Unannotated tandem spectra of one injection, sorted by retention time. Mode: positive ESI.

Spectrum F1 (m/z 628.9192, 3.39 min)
strong (>30%): 619.8687 622.3506 622.8474 620.3713 133.0855 620.8770
medium (5-30%): 481.2622 623.3497 393.2093 261.1345 437.2357 482.2685 525.2821 217.1049 305.1665 283.1737 627.1240 365.1376

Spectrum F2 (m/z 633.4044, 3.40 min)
strong (>30%): 630.8611 631.3617
medium (5-30%): 631.8683 133.0842 622.3488 622.8548 623.3632 630.3356 437.2359 177.1170 611.3556 199.0968 589.3527 177.0842 243.1199 349.1838 309.1833 325.1866

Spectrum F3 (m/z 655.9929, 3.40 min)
strong (>30%): 652.8742 653.3758 345.2253 237.1338 653.8755 644.3589 529.3466 458.3067
medium (5-30%): 652.3448 244.0957 644.8622 305.1603 416.2624 133.0851 645.3602 393.2130 132.1054 166.0612

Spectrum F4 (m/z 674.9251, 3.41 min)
strong (>30%): 672.4105 672.9093
medium (5-30%): 664.3975 673.4116 133.0864 666.8856 261.1299 113.0574 365.1408 199.0925 437.2369 655.3793 663.8974 305.1548 666.3746 243.1260 525.2881 521.2398

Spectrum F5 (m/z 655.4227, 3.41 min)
strong (>30%): 652.8746 653.3748 644.3624
medium (5-30%): 652.3455 653.8713 345.2245 393.2043 349.1877 437.2384 133.0853 237.1366 645.3569 458.3094 129.1007 644.8618 350.2183 629.7380 629.9352

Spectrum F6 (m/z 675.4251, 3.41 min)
strong (>30%): 672.9085 672.4089 664.8945 666.3687 349.1793 673.4186 177.1125 663.8945 644.3661 664.3965 481.2609 133.0861 365.1313 393.2043 303.1338 261.1347 526.2860 239.1489

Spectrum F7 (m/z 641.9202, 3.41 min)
strong (>30%): 133.0848 633.3672 134.0882 177.1126 545.3261 199.0928 305.1530 111.0422 633.8556 131.0723 400.8555 507.2704 375.1972 638.6727
medium (5-30%): 569.3175 437.2437 467.7359 137.0615

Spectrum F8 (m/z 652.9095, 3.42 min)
strong (>30%): 650.3964 650.8978 641.8818 651.4003 133.0850 644.3575
medium (5-30%): 644.8617 345.2221 642.3851 237.1319 437.2352 458.3096 305.1594 337.1045 481.2656 349.1814 199.0965 177.1102

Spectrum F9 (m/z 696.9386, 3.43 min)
strong (>30%): 694.4220 685.9124 694.9191 695.4307
medium (5-30%): 686.4011 133.0848 688.8959 393.2086 688.3868 287.1505 686.9019 331.1767 687.4255 438.2299 199.0908 261.1272 136.0744 349.1870

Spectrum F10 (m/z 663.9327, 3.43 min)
strong (>30%): 655.8828 133.0863 177.1102 662.3649 145.0851 661.8534 660.8610 661.3406
medium (5-30%): 131.0655 655.3834 482.2669 660.5579 121.0674 659.8836 662.0406 283.1788 621.1292 660.6499

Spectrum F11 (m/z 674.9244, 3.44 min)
strong (>30%): 672.4098 672.9089
medium (5-30%): 673.4105 666.3746 663.8974 664.3942 133.0850 666.8725 664.9012 667.3710 177.1130 305.1548 655.3841 261.1302 393.2124 131.0704 217.1039 437.2332

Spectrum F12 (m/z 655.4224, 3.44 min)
strong (>30%): 652.8729 653.3784 133.0848 111.0443
medium (5-30%): 644.3610 177.1120 283.1792 237.1352 653.8774 287.1458 331.1741 345.2276 393.2112 481.2681 505.2574 652.3463 113.0583 315.1634

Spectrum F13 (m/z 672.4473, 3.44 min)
strong (>30%): 663.9021 666.3717 133.0851 666.8723 664.8995 664.3998
medium (5-30%): 181.0478 305.1585 667.3820 261.1294 667.8732 437.2356 349.1798 195.1216 375.2005 343.1026 569.3162 243.1230

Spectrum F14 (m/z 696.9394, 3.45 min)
strong (>30%): 694.4254 694.9167 695.4267 685.9092 133.0859 688.3848
medium (5-30%): 305.1571 481.2545 393.2090 569.3170 525.2844 155.0688 175.0966 177.1109 261.1277 686.4128 131.0700 674.8731

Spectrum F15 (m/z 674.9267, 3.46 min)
strong (>30%): 672.4086 672.9113 666.3726 673.4107 664.3990
medium (5-30%): 663.8979 133.0851 481.2598 667.3786 437.2323 569.3171 664.8986 349.1857 305.1547 287.1488 177.1135 507.2653 655.3993

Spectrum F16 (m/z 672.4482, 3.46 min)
strong (>30%): 663.8940 133.0860 666.3738 664.3979 393.2102 666.8737 667.3835 525.2908 261.1335
medium (5-30%): 419.2318 481.2552 331.1726 287.1437 131.0721 181.0482 137.0603 343.1055 349.1828

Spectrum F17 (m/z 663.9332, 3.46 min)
strong (>30%): 655.3828 656.3792 655.8657 347.1461 375.2079 239.1503 414.0381 545.3260 133.0856 481.2621 482.2729 331.1815 120.0822 525.3001 662.3602 353.2215
medium (5-30%): 167.0910 426.7603

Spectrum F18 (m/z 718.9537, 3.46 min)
strong (>30%): 716.4346 716.9349 717.4387
medium (5-30%): 710.4014 177.1120 707.9095 437.2289 305.1511 525.2885 677.8626 131.0745 133.0871 481.2595 113.0573 95.0471 393.2144 716.8533 137.0554

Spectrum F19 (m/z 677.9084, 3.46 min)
strong (>30%): 674.8837 675.3856 675.8851
medium (5-30%): 133.0853 674.3536 666.8749 666.3691 365.1385 287.1522 525.2864 437.2330 481.2613 217.1081 261.1312 676.3943 569.3232 580.5300 175.0993

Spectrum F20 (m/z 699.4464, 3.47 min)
strong (>30%): 696.9000 697.9018 697.4027 696.3681
medium (5-30%): 688.8911 688.3861 525.2883 481.2632 393.2118 261.1326 133.0850 695.4239 394.2110 437.2355 155.0727 349.1811 689.3829 195.1289

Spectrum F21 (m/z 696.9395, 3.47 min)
strong (>30%): 694.4224 694.9225 695.4266 685.9103
medium (5-30%): 686.4099 133.0855 688.3859 688.8844 261.1302 177.1117 686.9117 525.2839 689.3976 481.2623 89.0602 349.1817 437.2332 393.2108

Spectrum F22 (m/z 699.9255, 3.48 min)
strong (>30%): 696.8987 697.4020
medium (5-30%): 697.9008 688.3858 481.2659 133.0858 688.8898 349.1797 698.4028 525.2927 482.2621 305.1536 696.3713 393.2112
weak (<5%): 134.0855 175.0924 217.1074 437.2350

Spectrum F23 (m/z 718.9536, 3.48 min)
strong (>30%): 716.4365 716.9421 717.4453 133.0861 710.3899 707.9193 177.1154 349.1844 463.2488 708.4247
medium (5-30%): 181.0485 331.1544 195.1262 525.2942 710.8918 393.2109 205.1268 705.7503

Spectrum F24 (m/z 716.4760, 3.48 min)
strong (>30%): 133.0886 707.9249 708.4321 349.1861 261.1336 481.2585 305.1613 244.1224 283.1720 628.0653 137.0594 239.1531 710.4039 343.1534 419.2204 569.3186 200.1347 253.1719

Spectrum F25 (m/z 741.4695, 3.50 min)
strong (>30%): 738.4468 738.9534 739.4504 729.9245 437.2324 133.0871
medium (5-30%): 739.9324 239.1520 349.1829 730.4325 177.1100 481.2612 569.3141 181.0840 718.9253 305.1551 525.3048 731.4443

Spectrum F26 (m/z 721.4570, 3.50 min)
strong (>30%): 718.9106 719.4158 719.9176
medium (5-30%): 718.3809 710.4000 710.9012 437.2347 133.0846 481.2608 717.4348 305.1540 393.2058 287.1456
weak (<5%): 717.9442 261.1311 262.1358 635.3225 610.3063

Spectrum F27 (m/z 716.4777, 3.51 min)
strong (>30%): 707.9238 133.0845 708.4240 710.3979 177.1104 710.8945 481.2609 349.1813 525.2933 217.1045 305.1534 708.9268
medium (5-30%): 221.1345 327.2062 111.0440 343.1054 709.4276 699.4001

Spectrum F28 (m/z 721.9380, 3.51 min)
strong (>30%): 718.9106 719.4138 719.9152
medium (5-30%): 720.4145 718.3808 437.2355 525.2869 710.3942 481.2591 710.8948 133.0841 349.1866 393.2114 463.2567 217.1030 526.2958 613.3396 262.1551

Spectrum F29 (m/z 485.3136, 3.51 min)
strong (>30%): 481.2661 473.9409 481.9315 479.9394 474.2668
medium (5-30%): 479.2555 480.2811 472.2839 478.2970 482.2547 133.0853 466.9496 477.9608 437.2332 217.1047 173.0751 177.1151 239.1427

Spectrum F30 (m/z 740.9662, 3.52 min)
strong (>30%): 738.4478 738.9499 739.4554
medium (5-30%): 133.0848 738.8506 732.4089 737.9354 733.9101 653.3350 729.9412 637.3517 437.2340 331.1709 737.3748 419.2289 481.2518 221.1330 393.2035

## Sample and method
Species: Homo sapiens
Instrument: maXis
Study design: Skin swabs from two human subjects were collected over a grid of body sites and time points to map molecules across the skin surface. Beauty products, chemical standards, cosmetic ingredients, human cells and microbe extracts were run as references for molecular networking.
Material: skin swab
Data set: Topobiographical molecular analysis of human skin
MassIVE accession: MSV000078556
